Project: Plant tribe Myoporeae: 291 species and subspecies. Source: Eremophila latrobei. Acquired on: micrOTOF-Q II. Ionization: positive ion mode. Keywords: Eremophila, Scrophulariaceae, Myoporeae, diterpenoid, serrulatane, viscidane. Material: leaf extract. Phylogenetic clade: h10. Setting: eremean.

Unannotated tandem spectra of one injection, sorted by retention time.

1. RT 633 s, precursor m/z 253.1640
mz,intensity
81.069,60
93.071,27
105.070,37
107.087,24
109.066,28
109.100,25
119.084,38
121.101,100
145.101,49
149.097,39

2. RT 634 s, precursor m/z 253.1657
mz,intensity
81.069,53
93.070,49
105.070,49
107.087,26
109.064,30
119.086,29
121.101,100
145.101,71
149.095,37
157.101,24

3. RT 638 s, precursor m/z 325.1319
mz,intensity
83.049,100
84.052,6
85.064,6
151.094,7
152.130,6
247.129,6
278.200,6
295.125,6
297.162,23
298.176,13

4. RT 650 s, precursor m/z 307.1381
mz,intensity
83.049,100
93.071,8
105.068,11
107.083,9
119.086,16
131.090,9
149.096,93
159.082,10
201.121,13
247.127,17

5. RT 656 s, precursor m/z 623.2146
mz,intensity
149.095,13
175.042,5
207.064,100
208.072,17
224.122,4
281.083,5
383.101,10
399.169,9

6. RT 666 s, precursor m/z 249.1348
mz,intensity
69.066,7
77.052,6
83.050,100
91.054,7
95.099,11
105.068,11
107.086,6
109.063,11
123.080,7
147.118,7

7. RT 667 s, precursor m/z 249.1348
mz,intensity
69.070,6
83.049,100
91.053,13
105.070,11
121.067,6
135.122,6
145.103,6
157.097,6
161.097,7
189.124,5

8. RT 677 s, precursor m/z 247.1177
mz,intensity
69.032,11
83.049,100
131.085,10
133.100,11
169.110,13
171.083,10
173.131,12
183.113,12
201.129,18
211.107,11

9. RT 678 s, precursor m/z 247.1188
mz,intensity
83.048,100
93.072,10
105.071,13
119.085,14
131.086,9
133.097,9
143.083,10
169.101,10
187.112,9
201.126,29

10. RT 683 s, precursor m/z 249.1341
mz,intensity
81.070,4
83.049,100
84.051,5
93.069,10
95.047,7
95.085,5
105.069,11
111.043,18
119.087,12
147.080,6

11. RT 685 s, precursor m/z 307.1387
mz,intensity
83.050,99
105.070,12
145.063,12
147.081,15
149.097,100
150.097,9
159.082,10
159.116,10
191.071,12
247.133,28

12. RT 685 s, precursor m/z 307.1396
mz,intensity
83.049,98
107.086,6
117.068,5
135.082,6
145.064,6
149.096,100
150.101,9
159.120,6
201.129,6
247.135,15

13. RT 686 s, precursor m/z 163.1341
mz,intensity
67.055,9
77.041,15
79.054,100
81.070,55
91.055,49
93.073,11
94.074,8
95.086,10
107.086,58
108.093,9

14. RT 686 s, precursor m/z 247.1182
mz,intensity
79.053,6
83.049,100
84.052,7
91.054,16
105.072,13
107.085,10
109.064,9
117.065,8
131.083,9
149.096,48

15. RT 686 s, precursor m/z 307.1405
mz,intensity
83.050,73
84.055,5
107.085,6
147.080,7
149.056,5
149.096,100
150.101,15
159.082,6
201.129,4
247.128,16

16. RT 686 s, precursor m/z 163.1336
mz,intensity
77.038,17
79.055,100
81.069,100
91.054,34
92.063,8
93.068,21
95.084,8
105.067,17
107.085,81
108.089,13

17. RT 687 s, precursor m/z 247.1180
mz,intensity
79.054,8
83.050,100
91.054,12
93.071,8
105.072,8
107.084,5
117.068,11
119.083,8
131.086,7
149.097,47

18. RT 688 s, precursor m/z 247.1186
mz,intensity
83.048,100
91.055,10
93.072,5
105.071,10
107.086,8
117.067,6
133.067,6
133.102,5
149.096,47
187.110,6

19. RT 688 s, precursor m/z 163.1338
mz,intensity
77.040,14
79.054,100
81.069,91
91.054,61
92.057,7
93.071,13
95.086,7
105.067,20
107.086,75
108.090,7

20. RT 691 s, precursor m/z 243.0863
mz,intensity
145.065,7
155.082,10
156.097,7
157.099,7
169.102,11
182.071,11
183.082,12
184.086,22
197.096,100
198.097,34

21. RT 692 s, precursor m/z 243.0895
mz,intensity
130.077,6
145.102,23
154.078,6
169.102,15
173.094,9
182.073,8
183.086,18
184.086,12
197.096,100
198.100,13

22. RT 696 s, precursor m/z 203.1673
mz,intensity
81.069,41
91.053,37
93.072,27
95.087,36
105.069,100
107.086,27
109.102,22
119.087,50
133.099,28
147.117,23

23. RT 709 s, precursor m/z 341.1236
mz,intensity
108.099,5
123.089,7
135.114,6
198.110,6
239.071,100
240.074,20
281.100,6
283.094,18
309.164,11
323.154,7

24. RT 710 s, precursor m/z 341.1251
mz,intensity
239.070,100
240.074,29
241.076,5
243.072,8
253.095,4
254.089,4
266.091,5
283.093,16
283.150,4
323.129,4

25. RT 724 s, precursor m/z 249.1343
mz,intensity
67.052,11
79.055,11
83.049,100
93.070,18
105.069,21
107.085,14
111.043,30
121.100,14
147.081,11
151.077,11

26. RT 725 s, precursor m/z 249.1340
mz,intensity
79.054,8
83.049,100
91.053,8
93.071,9
95.048,9
105.071,13
111.048,18
119.085,12
121.067,7
149.094,15

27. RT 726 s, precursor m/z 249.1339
mz,intensity
83.049,100
93.070,12
95.047,7
105.069,13
107.086,7
111.044,20
119.085,11
133.063,8
147.081,9
149.098,9

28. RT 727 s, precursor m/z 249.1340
mz,intensity
79.052,11
83.049,100
91.054,11
93.071,18
105.070,19
111.043,20
119.087,24
121.101,13
129.072,10
149.097,16

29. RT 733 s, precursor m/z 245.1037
mz,intensity
129.073,10
156.095,15
171.118,23
184.093,46
185.062,15
185.088,15
186.099,20
199.111,100
200.117,11
212.078,8

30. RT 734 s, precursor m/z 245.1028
mz,intensity
129.071,16
156.095,14
169.066,10
171.118,37
184.088,79
185.061,15
185.092,17
186.103,13
199.112,100
200.117,19
